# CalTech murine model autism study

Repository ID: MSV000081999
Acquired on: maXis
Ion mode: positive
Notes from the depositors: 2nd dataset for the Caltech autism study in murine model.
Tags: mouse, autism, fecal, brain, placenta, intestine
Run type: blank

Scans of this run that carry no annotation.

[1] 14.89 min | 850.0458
mz_values = { 850.046, 810.016, 809.006, 808.002, 751.799, 743.501, 675.983, 655.967, 592.016, 589.723, 501.689, 451.950, 269.988, 231.968 };
intensity_values = { 0.33, 0.09, 0.11, 1.00, 0.03, 0.03, 0.07, 0.07, 0.03, 0.03, 0.03, 0.04, 0.04, 0.03 };

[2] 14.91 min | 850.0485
mz_values = { 850.058, 809.004, 807.999, 792.943, 713.799, 696.004, 675.989, 656.981, 543.953, 518.777, 451.944, 376.851, 291.930, 236.963 };
intensity_values = { 0.26, 0.17, 1.00, 0.03, 0.03, 0.03, 0.08, 0.03, 0.03, 0.04, 0.04, 0.03, 0.03, 0.04 };

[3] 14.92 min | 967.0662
mz_values = { 964.017, 943.037, 923.007, 922.007, 861.765, 802.321, 789.758, 737.855, 677.964, 621.776, 573.137, 513.671, 226.988, 153.046 };
intensity_values = { 0.10, 0.09, 0.50, 1.00, 0.10, 0.11, 0.09, 0.12, 0.12, 0.10, 0.10, 0.09, 0.12, 0.09 };

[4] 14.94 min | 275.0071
mz_values = { 252.968, 251.990, 250.976, 233.990, 231.061, 214.989, 209.978, 191.969, 173.984, 173.957, 163.989, 142.956, 132.957, 100.072 };
intensity_values = { 0.16, 0.26, 0.13, 0.31, 0.15, 0.53, 0.26, 1.00, 0.28, 0.65, 0.14, 0.19, 0.57, 0.13 };

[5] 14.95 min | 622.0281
mz_values = { 622.036, 475.989, 412.692, 388.835, 383.898, 331.953, 294.938, 293.332, 291.818, 277.094, 269.936, 254.917, 228.905, 204.970 };
intensity_values = { 1.00, 0.19, 0.21, 0.15, 0.19, 0.25, 0.20, 0.17, 0.16, 0.19, 0.20, 0.17, 0.21, 0.14 };

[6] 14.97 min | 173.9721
mz_values = { 165.006, 155.973, 150.967, 149.961, 148.999, 142.952, 132.957, 131.958, 131.927, 121.010, 111.984, 100.944, 98.975, 90.948 };
intensity_values = { 0.14, 0.41, 0.58, 0.15, 0.10, 0.44, 1.00, 0.09, 0.19, 0.08, 0.11, 0.11, 0.17, 0.34 };

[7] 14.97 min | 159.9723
mz_values = { 153.961, 134.993, 129.958, 128.978, 118.941, 116.986, 116.975, 113.963, 102.092, 101.009, 99.964, 98.974, 98.954, 89.013 };
intensity_values = { 0.04, 0.12, 0.04, 0.03, 0.04, 0.20, 0.14, 0.04, 0.04, 0.04, 0.03, 1.00, 0.03, 0.06 };

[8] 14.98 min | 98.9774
mz_values = { 98.974, 88.020, 88.005, 87.002, 84.996, 83.083 };
intensity_values = { 1.00, 0.03, 0.03, 0.11, 0.02, 0.02 };

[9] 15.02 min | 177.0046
mz_values = { 174.989, 165.006, 157.974, 151.971, 150.967, 142.953, 133.960, 132.959, 126.971, 119.049, 116.985, 98.975, 92.900, 74.932 };
intensity_values = { 0.10, 0.11, 0.11, 0.14, 0.28, 0.13, 0.16, 0.30, 0.10, 0.12, 0.22, 1.00, 0.11, 0.15 };
